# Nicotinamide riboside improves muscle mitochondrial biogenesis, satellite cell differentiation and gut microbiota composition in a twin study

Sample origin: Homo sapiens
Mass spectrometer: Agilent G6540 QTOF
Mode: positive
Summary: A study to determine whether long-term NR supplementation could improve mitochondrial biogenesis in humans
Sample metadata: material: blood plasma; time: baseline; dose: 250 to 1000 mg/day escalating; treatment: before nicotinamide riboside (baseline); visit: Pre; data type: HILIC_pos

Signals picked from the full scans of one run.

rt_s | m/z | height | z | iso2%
503 | 229.197 | 4.4e2 | - | -
503 | 385.349 | 4.3e2 | - | -
504 | 378.980 | 1.3e3 | - | -
504 | 503.958 | 7.3e2 | - | -
504 | 364.341 | 5.5e2 | - | -
504 | 476.951 | 5.2e2 | - | -
505 | 350.325 | 9.9e2 | - | -
505 | 380.336 | 5.9e2 | - | -
505 | 462.933 | 5.6e2 | - | -
505 | 123.055 | 5.2e2 | - | -
505 | 658.510 | 4.7e2 | - | -
505 | 340.354 | 4.7e2 | - | -
505 | 244.192 | 6.7e2 | - | -
505 | 408.366 | 6.4e2 | - | -
507 | 312.362 | 6.9e2 | - | -
507 | 142.097 | 6.8e2 | - | -
507 | 384.403 | 5.2e2 | - | -
507 | 124.039 | 5.0e2 | - | -
507 | 137.070 | 4.6e2 | - | -
508 | 428.338 | 5.4e2 | - | -
508 | 203.064 | 4.8e2 | - | -
508 | 115.086 | 4.7e2 | - | -
508 | 483.406 | 4.3e2 | - | -
508 | 112.039 | 5.1e2 | - | -
509 | 288.292 | 8.7e2 | - | -
509 | 143.118 | 6.5e2 | - | -
509 | 171.148 | 4.9e2 | - | -
509 | 151.035 | 4.6e2 | - | -
509 | 439.384 | 4.1e2 | - | -
509 | 148.110 | 3.9e2 | - | -
510 | 226.179 | 6.9e2 | - | -
510 | 271.915 | 6.1e2 | - | -
510 | 195.186 | 4.9e2 | - | -
510 | 322.284 | 4.8e2 | - | -
510 | 157.170 | 4.2e2 | - | -
510 | 378.325 | 4.1e2 | - | -
511 | 282.904 | 4.9e2 | - | -
511 | 628.497 | 4.0e2 | - | -
512 | 340.351 | 4.8e2 | - | -
513 | 199.141 | 5.5e2 | - | -
513 | 181.133 | 3.9e2 | - | -
513 | 311.312 | 4.5e2 | - | -
514 | 527.433 | 4.6e2 | - | -
515 | 145.076 | 5.9e2 | - | -
515 | 212.143 | 5.6e2 | - | -
515 | 556.442 | 5.2e2 | - | -
515 | 273.251 | 4.7e2 | - | -
515 | 208.169 | 4.4e2 | - | -
516 | 165.111 | 5.3e2 | - | -
516 | 322.286 | 5.9e2 | - | -
516 | 675.675 | 5.2e2 | 1 | -
516 | 261.960 | 4.4e2 | - | -
516 | 243.288 | 4.3e2 | - | -
517 | 145.985 | 6.4e2 | - | -
518 | 139.051 | 6.6e2 | - | -
518 | 336.319 | 5.8e2 | - | -
518 | 229.197 | 4.3e2 | - | -
519 | 203.064 | 5.3e2 | - | -
519 | 218.984 | 1.0e3 | - | -
519 | 325.200 | 5.4e2 | - | -
519 | 312.326 | 4.5e2 | - | -
520 | 395.355 | 5.0e2 | - | -
520 | 114.091 | 4.9e2 | - | -
520 | 266.223 | 4.3e2 | - | -
521 | 225.133 | 6.0e2 | - | -
521 | 439.380 | 4.9e2 | - | -
521 | 136.930 | 4.6e2 | - | -
521 | 924.017 | 4.5e2 | - | -
521 | 137.071 | 4.4e2 | - | -
521 | 243.285 | 3.9e2 | - | -
522 | 208.133 | 6.7e2 | - | -
522 | 103.050 | 4.5e2 | - | -
523 | 385.347 | 4.5e2 | - | -
523 | 123.089 | 3.9e2 | - | -
524 | 584.471 | 4.6e2 | - | -
524 | 172.956 | 4.5e2 | - | -
524 | 413.263 | 4.5e2 | - | -
525 | 136.931 | 4.8e2 | - | -
526 | 565.566 | 6.1e2 | - | -
526 | 199.132 | 4.9e2 | - | -
527 | 199.128 | 8.4e2 | - | -
527 | 123.056 | 6.1e2 | - | -
527 | 229.197 | 5.6e2 | - | -
527 | 111.055 | 5.2e2 | - | -
527 | 483.409 | 5.2e2 | - | -
528 | 408.367 | 6.0e2 | - | -
528 | 152.947 | 5.4e2 | - | -
528 | 271.916 | 4.4e2 | - | -
529 | 226.179 | 7.1e2 | - | -
529 | 237.234 | 7.0e2 | - | -
529 | 112.039 | 5.5e2 | - | -
529 | 151.035 | 4.6e2 | - | -
529 | 104.070 | 1.0e3 | - | -
529 | 340.351 | 4.4e2 | - | -
530 | 210.159 | 5.0e2 | - | -
530 | 211.003 | 4.8e2 | - | -
530 | 227.153 | 4.3e2 | - | -
530 | 325.197 | 4.2e2 | - | -
531 | 137.072 | 6.6e2 | - | -
532 | 308.293 | 5.1e2 | - | -
533 | 336.323 | 8.8e2 | - | -
533 | 556.438 | 5.2e2 | - | -
533 | 380.339 | 6.9e2 | - | -
533 | 139.050 | 4.5e2 | - | -
533 | 90.935 | 4.3e2 | - | -
534 | 244.191 | 9.9e2 | - | -
534 | 103.050 | 6.7e2 | - | -
534 | 364.339 | 6.3e2 | - | -
534 | 255.943 | 5.3e2 | - | -
534 | 114.064 | 5.1e2 | - | -
534 | 600.466 | 4.3e2 | - | -
534 | 124.040 | 3.9e2 | - | -
535 | 237.231 | 7.3e2 | - | -
535 | 227.177 | 5.4e2 | - | -
535 | 195.149 | 4.7e2 | - | -
535 | 288.290 | 1.3e3 | - | -
536 | 123.085 | 4.8e2 | - | -
537 | 364.344 | 4.7e2 | - | -
537 | 419.315 | 4.5e2 | - | -
537 | 325.201 | 4.7e2 | - | -
537 | 172.956 | 4.0e2 | - | -
538 | 380.335 | 4.2e2 | - | -
538 | 133.075 | 4.1e2 | - | -
538 | 195.186 | 8.2e2 | - | -
540 | 310.310 | 9.1e2 | - | -
540 | 212.143 | 4.9e2 | - | -
540 | 273.253 | 4.8e2 | - | -
540 | 90.935 | 4.8e2 | - | -
541 | 142.098 | 6.7e2 | - | -
541 | 239.149 | 5.8e2 | - | -
541 | 707.490 | 4.9e2 | - | -
541 | 556.444 | 4.4e2 | - | -
542 | 136.930 | 5.4e2 | - | -
542 | 924.009 | 3.9e2 | - | -
543 | 437.348 | 6.8e2 | - | -
543 | 496.420 | 6.5e2 | - | -
543 | 165.111 | 4.0e2 | - | -
543 | 369.385 | 3.8e2 | - | -
543 | 135.044 | 3.8e2 | - | -
543 | 393.290 | 4.4e2 | - | -
544 | 218.983 | 8.3e2 | - | -
544 | 408.367 | 7.0e2 | - | -
544 | 145.076 | 6.7e2 | - | -
544 | 114.091 | 3.7e2 | - | -
544 | 225.131 | 6.8e2 | - | -
544 | 199.133 | 4.9e2 | - | -
546 | 227.174 | 6.8e2 | - | -
546 | 279.158 | 4.2e2 | - | -
547 | 279.162 | 5.1e2 | - | -
547 | 325.201 | 4.6e2 | - | -
548 | 310.311 | 8.9e2 | - | -
548 | 384.400 | 8.0e2 | - | -
548 | 468.388 | 8.1e2 | - | -
548 | 211.088 | 4.7e2 | - | -
548 | 527.435 | 3.9e2 | - | -
549 | 437.345 | 7.3e2 | - | -
549 | 165.112 | 5.2e2 | - | -
551 | 123.055 | 4.9e2 | - | -
551 | 227.171 | 4.3e2 | - | -
551 | 584.471 | 4.1e2 | - | -
551 | 384.347 | 8.5e2 | - | -
551 | 275.933 | 4.0e2 | - | -
551 | 172.957 | 3.8e2 | - | -
552 | 139.050 | 4.5e2 | - | -
552 | 512.419 | 5.1e2 | - | -
553 | 279.158 | 4.8e2 | - | -
553 | 195.149 | 4.2e2 | - | -
554 | 157.170 | 4.4e2 | - | -
554 | 358.368 | 4.4e2 | - | -
557 | 271.919 | 3.8e2 | - | -
557 | 158.154 | 1.2e3 | - | -
557 | 243.287 | 5.1e2 | - | -
557 | 364.340 | 4.9e2 | - | -
557 | 538.539 | 3.9e2 | - | -
558 | 526.431 | 9.0e2 | - | -
558 | 225.131 | 7.2e2 | - | -
558 | 413.268 | 3.9e2 | - | -
559 | 350.324 | 7.6e2 | - | -
559 | 235.094 | 7.3e2 | - | -
559 | 316.321 | 5.1e2 | - | -
559 | 322.283 | 3.9e2 | - | -
559 | 438.379 | 9.2e2 | - | -
560 | 125.070 | 3.8e2 | - | -
560 | 208.134 | 5.8e2 | - | -
561 | 165.113 | 6.8e2 | - | -
561 | 312.363 | 5.9e2 | - | -
562 | 437.349 | 5.6e2 | - | -
562 | 369.383 | 4.0e2 | - | -
563 | 172.956 | 5.3e2 | - | -
563 | 565.564 | 4.3e2 | - | -
564 | 322.285 | 6.3e2 | - | -
564 | 225.131 | 5.9e2 | - | -
564 | 284.297 | 5.4e2 | - | -
564 | 395.169 | 4.2e2 | - | -
564 | 676.678 | 4.0e2 | - | -
565 | 244.191 | 9.1e2 | - | -
565 | 136.112 | 8.0e2 | - | -
565 | 675.676 | 4.6e2 | - | -
566 | 237.232 | 8.8e2 | - | -
566 | 124.040 | 6.1e2 | - | -
566 | 227.174 | 6.5e2 | - | -
567 | 125.107 | 1.7e3 | - | -
567 | 438.379 | 9.6e2 | - | -
567 | 340.354 | 6.1e2 | - | -
567 | 203.063 | 6.0e2 | - | -
567 | 226.179 | 6.0e2 | - | -
567 | 311.186 | 4.3e2 | - | -
568 | 218.983 | 6.8e2 | - | -
568 | 350.328 | 6.8e2 | - | -
568 | 570.460 | 6.6e2 | - | -
568 | 168.123 | 6.2e2 | - | -
568 | 145.076 | 6.1e2 | - | -
568 | 137.071 | 5.1e2 | - | -
568 | 209.136 | 4.1e2 | - | -
568 | 538.534 | 3.9e2 | - | -
569 | 364.338 | 5.2e2 | - | -
570 | 111.055 | 5.7e2 | - | -
570 | 115.087 | 3.8e2 | - | -
570 | 199.130 | 7.1e2 | - | -
570 | 325.200 | 5.2e2 | - | -
570 | 428.337 | 5.2e2 | - | -
570 | 380.339 | 4.5e2 | - | -
571 | 157.169 | 3.9e2 | - | -
571 | 168.121 | 8.0e2 | - | -
571 | 272.234 | 4.6e2 | - | -
572 | 527.437 | 4.4e2 | - | -
572 | 408.362 | 4.4e2 | - | -
573 | 310.309 | 6.2e2 | - | -
573 | 279.159 | 5.5e2 | - | -
573 | 123.085 | 7.2e2 | - | -
573 | 385.350 | 3.9e2 | - | -
574 | 419.317 | 4.2e2 | - | -
574 | 196.123 | 3.9e2 | - | -
574 | 336.325 | 7.6e2 | - | -
574 | 424.365 | 4.4e2 | - | -
575 | 103.049 | 7.7e2 | - | -
576 | 225.133 | 7.7e2 | - | -
576 | 242.221 | 4.5e2 | - | -
577 | 145.985 | 5.8e2 | - | -
577 | 364.339 | 3.9e2 | - | -
577 | 181.169 | 3.8e2 | - | -
577 | 708.508 | 6.4e2 | - | -
577 | 182.138 | 4.2e2 | - | -
579 | 382.379 | 1.0e3 | - | -
579 | 212.146 | 4.7e2 | - | -
579 | 226.159 | 5.3e2 | - | -
580 | 237.233 | 6.1e2 | - | -
580 | 203.064 | 4.9e2 | - | -
581 | 384.403 | 6.4e2 | - | -
581 | 135.044 | 4.9e2 | - | -
581 | 350.323 | 6.1e2 | - | -
581 | 675.676 | 5.0e2 | - | -
581 | 193.930 | 4.9e2 | - | -
581 | 369.385 | 4.4e2 | - | -
582 | 193.143 | 8.6e2 | - | -
582 | 218.983 | 8.4e2 | - | -
582 | 310.311 | 7.5e2 | - | -
582 | 614.484 | 4.8e2 | - | -
582 | 556.444 | 3.9e2 | - | -
582 | 223.990 | 3.9e2 | - | -
583 | 199.142 | 5.0e2 | - | -
585 | 393.292 | 5.4e2 | - | -
585 | 199.129 | 8.0e2 | - | -
585 | 227.174 | 6.2e2 | - | -
585 | 512.413 | 4.4e2 | - | -
586 | 229.199 | 6.9e2 | - | -
586 | 139.050 | 4.3e2 | - | -
587 | 413.267 | 4.0e2 | - | -
587 | 123.084 | 7.3e2 | - | -
587 | 570.458 | 6.4e2 | - | -
587 | 90.935 | 4.5e2 | - | -
587 | 84.959 | 3.8e2 | - | -
589 | 340.351 | 6.0e2 | - | -
590 | 223.216 | 4.2e2 | - | -
590 | 243.287 | 4.0e2 | - | -
591 | 279.163 | 5.3e2 | - | -
591 | 123.056 | 5.2e2 | - | -
592 | 394.165 | 1.2e3 | - | -
592 | 468.385 | 6.2e2 | - | -
592 | 322.287 | 4.9e2 | - | -
592 | 294.207 | 4.8e2 | - | -
592 | 235.094 | 4.2e2 | - | -
592 | 437.346 | 1.0e3 | - | -
592 | 143.118 | 7.4e2 | - | -
592 | 424.363 | 5.2e2 | - | -
592 | 172.956 | 4.4e2 | - | -
592 | 496.421 | 4.0e2 | - | -
593 | 114.066 | 4.7e2 | - | -
593 | 193.141 | 7.7e2 | - | -
593 | 182.137 | 5.0e2 | - | -
593 | 239.149 | 4.2e2 | - | -
593 | 193.930 | 4.1e2 | - | -
594 | 123.084 | 6.6e2 | - | -
594 | 239.148 | 3.9e2 | - | -
595 | 225.132 | 7.7e2 | - | -
595 | 380.337 | 5.7e2 | - | -
595 | 395.166 | 4.6e2 | - | -
595 | 556.442 | 4.3e2 | - | -
596 | 196.153 | 5.4e2 | - | -
596 | 565.568 | 4.7e2 | - | -
596 | 358.368 | 4.4e2 | - | -
596 | 384.402 | 7.8e2 | - | -
596 | 570.456 | 7.1e2 | - | -
596 | 212.145 | 6.5e2 | - | -
596 | 325.199 | 4.9e2 | - | -
596 | 675.673 | 4.4e2 | - | -
597 | 540.446 | 6.3e2 | - | -
597 | 229.199 | 4.8e2 | - | -
597 | 139.049 | 4.1e2 | - | -
597 | 112.049 | 3.8e2 | - | -
598 | 452.394 | 4.4e2 | - | -
598 | 339.907 | 4.1e2 | - | -
598 | 538.537 | 3.8e2 | - | -
598 | 132.102 | 9.1e2 | - | -
598 | 195.186 | 5.0e2 | - | -
598 | 157.133 | 4.4e2 | - | -
598 | 527.435 | 4.3e2 | - | -
598 | 136.931 | 4.3e2 | - | -
599 | 142.097 | 8.4e2 | - | -
600 | 512.417 | 6.4e2 | - | -
600 | 166.122 | 4.2e2 | - | -
600 | 325.205 | 3.8e2 | - | -
601 | 227.175 | 4.9e2 | - | -
601 | 218.983 | 7.8e2 | - | -
601 | 312.362 | 6.2e2 | - | -
602 | 322.287 | 5.2e2 | - | -
603 | 123.054 | 4.2e2 | - | -
603 | 226.185 | 4.0e2 | - | -
604 | 199.128 | 8.0e2 | - | -
604 | 237.232 | 6.9e2 | - | -
604 | 239.082 | 4.3e2 | - | -
605 | 395.168 | 4.1e2 | - | -
607 | 179.127 | 4.7e2 | - | -
607 | 537.535 | 7.8e2 | - | -
607 | 182.138 | 4.0e2 | - | -
608 | 111.091 | 4.1e2 | - | -
608 | 419.318 | 3.9e2 | - | -
610 | 203.064 | 4.7e2 | - | -
610 | 185.128 | 4.2e2 | - | -
611 | 424.363 | 6.2e2 | - | -
611 | 199.133 | 5.7e2 | - | -
611 | 152.098 | 4.8e2 | - | -
611 | 227.152 | 4.2e2 | - | -
612 | 322.285 | 5.4e2 | - | -
612 | 195.184 | 4.0e2 | - | -
612 | 413.266 | 4.6e2 | - | -
612 | 123.055 | 4.5e2 | - | -
612 | 336.320 | 4.4e2 | - | -
612 | 143.117 | 4.2e2 | - | -
613 | 172.956 | 5.5e2 | - | -
614 | 237.231 | 4.4e2 | - | -
615 | 119.090 | 1.1e3 | - | -
615 | 428.336 | 5.0e2 | - | -
615 | 295.211 | 6.5e2 | - | -
615 | 340.348 | 5.2e2 | - | -
615 | 229.199 | 5.1e2 | - | -
615 | 214.254 | 3.8e2 | - | -
616 | 182.985 | 1.2e3 | - | -
616 | 273.253 | 5.7e2 | - | -
616 | 211.086 | 4.8e2 | - | -
617 | 325.200 | 4.3e2 | - | -
617 | 123.083 | 7.3e2 | - | -
617 | 277.201 | 3.9e2 | - | -
618 | 172.956 | 4.6e2 | - | -
618 | 312.240 | 4.1e2 | - | -
620 | 89.060 | 4.9e2 | - | -
620 | 340.351 | 4.9e2 | - | -
620 | 226.160 | 6.0e2 | - | -
620 | 155.082 | 4.8e2 | - | -
620 | 146.080 | 4.5e2 | - | -
620 | 227.178 | 4.3e2 | - | -
621 | 149.023 | 1.2e3 | - | -
621 | 316.320 | 5.5e2 | - | -
621 | 226.179 | 5.1e2 | - | -
621 | 312.364 | 4.5e2 | - | -
621 | 185.128 | 4.2e2 | - | -
621 | 273.251 | 3.9e2 | - | -
622 | 111.056 | 5.1e2 | - | -
623 | 134.072 | 4.0e2 | - | -
623 | 272.231 | 3.8e2 | - | -
623 | 384.402 | 8.3e2 | - | -
623 | 225.132 | 8.2e2 | - | -
623 | 145.985 | 5.8e2 | - | -
623 | 195.185 | 4.4e2 | - | -
623 | 289.247 | 4.1e2 | - | -
625 | 208.134 | 7.8e2 | - | -
625 | 124.039 | 5.1e2 | - | -
625 | 152.100 | 4.3e2 | - | -
626 | 227.175 | 4.9e2 | - | -
626 | 166.122 | 4.5e2 | - | -
626 | 398.372 | 4.4e2 | - | -
627 | 393.292 | 4.8e2 | - | -
627 | 226.179 | 4.3e2 | - | -
628 | 281.194 | 6.8e2 | - | -
628 | 196.125 | 7.3e2 | - | -
628 | 148.112 | 4.2e2 | - | -
628 | 452.394 | 3.9e2 | - | -
629 | 141.958 | 9.4e2 | - | -
629 | 209.138 | 6.6e2 | - | -
629 | 364.337 | 4.5e2 | - | -
